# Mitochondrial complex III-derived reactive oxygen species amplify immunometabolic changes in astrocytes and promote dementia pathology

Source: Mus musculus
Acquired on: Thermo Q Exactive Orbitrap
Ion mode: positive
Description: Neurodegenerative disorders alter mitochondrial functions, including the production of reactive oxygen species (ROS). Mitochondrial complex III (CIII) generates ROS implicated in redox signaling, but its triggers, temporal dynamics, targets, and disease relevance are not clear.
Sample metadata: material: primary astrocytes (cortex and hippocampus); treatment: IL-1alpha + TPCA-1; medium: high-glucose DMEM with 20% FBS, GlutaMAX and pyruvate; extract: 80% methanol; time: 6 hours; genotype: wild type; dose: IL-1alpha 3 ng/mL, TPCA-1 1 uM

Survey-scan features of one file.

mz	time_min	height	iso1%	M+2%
347.172	8.29	6.0e4	-	-
250.050	8.29	5.4e4	-	-
266.059	8.29	4.7e4	-	-
171.089	8.29	3.9e4	-	-
385.093	8.29	3.7e4	-	-
379.117	8.29	3.7e4	-	-
137.065	8.29	3.6e4	-	-
560.188	8.29	3.3e4	-	-
116.073	8.32	3.7e5	-	-
372.197	8.32	2.6e5	26	12
116.076	8.32	1.9e5	-	-
156.102	8.32	1.8e5	-	-
165.058	8.32	1.0e5	-	-
245.149	8.32	7.5e4	-	-
218.087	8.32	6.0e4	-	-
180.109	8.32	5.8e4	-	-
416.161	8.32	5.6e4	-	-
628.324	8.32	4.6e4	-	-
125.090	8.32	4.3e4	-	-
164.092	8.34	2.7e5	-	-
181.028	8.34	1.9e5	-	-
116.066	8.34	1.6e5	-	-
394.179	8.34	1.6e5	-	-
146.165	8.34	1.4e5	-	-
118.095	8.34	8.5e4	-	-
165.056	8.34	8.0e4	-	-
252.082	8.34	6.8e4	-	-
533.227	8.34	4.9e4	-	-
323.093	8.34	3.8e4	-	-
259.113	8.34	3.6e4	-	-
70.065	8.36	2.3e5	-	-
315.139	8.36	1.7e5	23	-
198.087	8.36	1.5e5	-	-
296.145	8.36	1.5e5	-	-
219.097	8.36	1.2e5	-	-
192.074	8.36	1.1e5	-	-
370.182	8.36	8.3e4	-	-
160.097	8.36	8.1e4	-	-
476.169	8.36	5.8e4	-	-
472.198	8.36	3.8e4	-	-
375.077	8.36	3.4e4	-	-
125.027	8.36	3.4e4	-	-
157.097	8.38	1.5e5	-	-
142.035	8.38	1.4e5	-	-
198.061	8.38	1.0e5	-	-
337.121	8.38	8.3e4	-	-
160.034	8.38	8.0e4	-	-
392.163	8.38	4.8e4	-	-
186.074	8.38	4.6e4	-	-
318.127	8.38	4.6e4	-	-
172.133	8.38	3.1e4	-	-
364.070	8.40	9.9e4	-	-
286.033	8.40	7.3e4	-	-
143.081	8.40	5.5e4	-	-
82.997	8.40	5.5e4	-	-
168.076	8.40	5.2e4	-	-
242.062	8.40	4.9e4	-	-
241.079	8.40	4.7e4	-	-
258.082	8.40	4.7e4	-	-
359.103	8.40	4.1e4	-	-
89.071	8.40	3.4e4	-	-
313.124	8.40	3.3e4	-	-
408.158	8.40	3.2e4	-	-
203.139	8.42	3.9e5	8	-
261.069	8.42	1.6e5	17	15
362.054	8.42	3.3e4	-	-
116.078	8.42	3.1e4	-	-
220.043	8.44	5.9e4	-	-
308.108	8.44	4.3e4	-	-
145.097	8.44	3.3e4	-	-
406.143	8.44	3.2e4	-	-
226.073	8.46	1.8e5	-	-
329.119	8.46	6.9e4	-	-
332.106	8.46	6.2e4	-	-
310.124	8.46	4.7e4	-	-
465.105	8.46	4.0e4	-	-
302.045	8.46	4.0e4	-	-
365.071	8.46	3.7e4	-	-
384.161	8.46	3.2e4	-	-
158.092	8.48	1.1e5	-	-
328.160	8.48	7.7e4	-	-
206.067	8.48	4.7e4	-	-
295.095	8.48	4.1e4	-	-
243.095	8.48	3.7e4	-	-
221.113	8.48	3.4e4	-	-
276.092	8.48	3.2e4	-	-
253.066	8.50	2.5e5	17	18
235.066	8.50	2.5e5	14	13
141.066	8.50	2.3e5	-	-
204.086	8.50	6.8e4	-	-
117.102	8.50	3.6e4	-	-
231.170	8.50	3.5e4	-	-
373.082	8.50	3.2e4	-	-
126.021	8.52	9.2e4	-	-
275.048	8.52	8.7e4	-	-
257.048	8.52	8.6e4	-	-
107.967	8.52	6.8e4	-	-
294.043	8.52	6.7e4	-	-
168.025	8.52	6.0e4	-	-
446.073	8.52	3.6e4	-	-
112.039	8.52	3.1e4	-	-
294.093	8.54	2.5e5	-	-
209.052	8.54	2.2e5	13	14
224.088	8.54	2.0e5	-	-
202.056	8.54	1.4e5	-	-
311.020	8.54	1.2e5	25	29
267.031	8.54	9.4e4	-	-
207.028	8.54	7.6e4	-	-
316.025	8.54	7.3e4	-	-
296.090	8.54	3.7e4	-	-
417.060	8.54	3.4e4	-	-
126.128	8.56	4.2e4	-	-
148.993	8.56	3.5e4	-	-
271.077	8.56	3.2e4	-	-
265.051	8.59	2.7e5	25	31
204.123	8.59	2.3e5	-	-
114.066	8.59	1.9e5	-	-
168.051	8.59	1.5e5	-	-
125.025	8.59	8.3e4	-	-
188.070	8.59	7.1e4	-	-
181.162	8.59	4.8e4	-	-
269.010	8.59	3.8e4	-	-
241.049	8.59	3.8e4	-	-
227.069	8.61	2.6e5	-	-
208.081	8.61	8.3e4	-	-
199.041	8.61	7.1e4	-	-
288.029	8.61	5.3e4	-	-
203.006	8.63	6.4e4	-	-
312.999	8.63	4.7e4	-	-
203.183	8.63	3.2e4	-	-
351.019	8.63	3.2e4	-	-
306.028	8.65	1.6e5	28	30
348.038	8.65	1.5e5	28	22
263.027	8.65	1.3e5	15	-
389.015	8.65	6.9e4	-	-
312.111	8.65	6.3e4	-	-
432.008	8.65	5.5e4	42	-
330.973	8.65	4.2e4	-	-
308.007	8.65	4.1e4	-	-
317.084	8.65	3.9e4	-	-
181.031	8.65	3.8e4	-	-
165.001	8.65	3.7e4	-	-
100.039	8.65	3.5e4	-	-
310.042	8.65	3.4e4	-	-
227.087	8.65	3.3e4	-	-
247.003	8.67	4.0e5	13	17
208.025	8.67	1.3e5	-	-
350.018	8.67	7.9e4	-	-
262.977	8.67	5.2e4	-	-
264.017	8.67	4.3e4	-	-
222.000	8.67	4.0e4	-	-
140.082	8.67	3.1e4	-	-
329.006	8.69	1.1e5	16	19
128.953	8.69	1.1e5	-	-
155.045	8.69	7.5e4	-	-
243.983	8.69	7.2e4	-	-
196.097	8.69	5.9e4	-	-
164.143	8.69	4.1e4	-	-
369.212	8.71	1.2e5	29	-
189.123	8.73	1.6e5	-	-
142.948	8.73	6.7e4	-	-
152.082	8.73	5.2e4	-	-
162.104	8.75	1.5e5	-	-
130.050	8.75	1.3e5	-	-
162.103	8.75	5.4e4	-	-
146.081	8.78	2.2e5	-	-
367.045	8.78	5.9e4	-	-
146.092	8.78	4.2e4	-	-
357.212	8.78	4.1e4	-	-
176.164	8.78	3.7e4	-	-
189.087	8.80	4.1e5	8	-
182.048	8.80	4.0e5	-	-
260.196	8.80	1.7e5	-	-
163.109	8.80	1.1e5	-	-
427.054	8.80	1.0e5	-	-
184.181	8.80	6.9e4	-	-
172.060	8.80	6.4e4	-	-
151.086	8.80	4.3e4	-	-
76.039	8.80	3.3e4	-	-
211.068	8.82	2.1e5	-	-
134.081	8.82	1.5e5	-	-
388.057	8.82	9.8e4	-	-
184.094	8.82	8.2e4	-	-
236.037	8.82	7.2e4	-	-
368.056	8.82	5.9e4	-	-
384.080	8.82	4.5e4	-	-
218.027	8.82	4.4e4	-	-
450.057	8.82	3.8e4	-	-
172.169	8.82	3.7e4	-	-
326.057	8.82	3.6e4	-	-
488.098	8.82	3.4e4	-	-
244.079	8.82	3.1e4	-	-
327.079	8.84	2.3e5	27	15
286.053	8.84	1.3e5	-	-
165.045	8.84	9.4e4	-	-
171.076	8.84	5.2e4	-	-
322.998	8.84	4.8e4	-	-
259.190	8.84	4.7e4	-	-
94.545	8.84	3.4e4	-	-
390.054	8.86	4.3e4	-	-
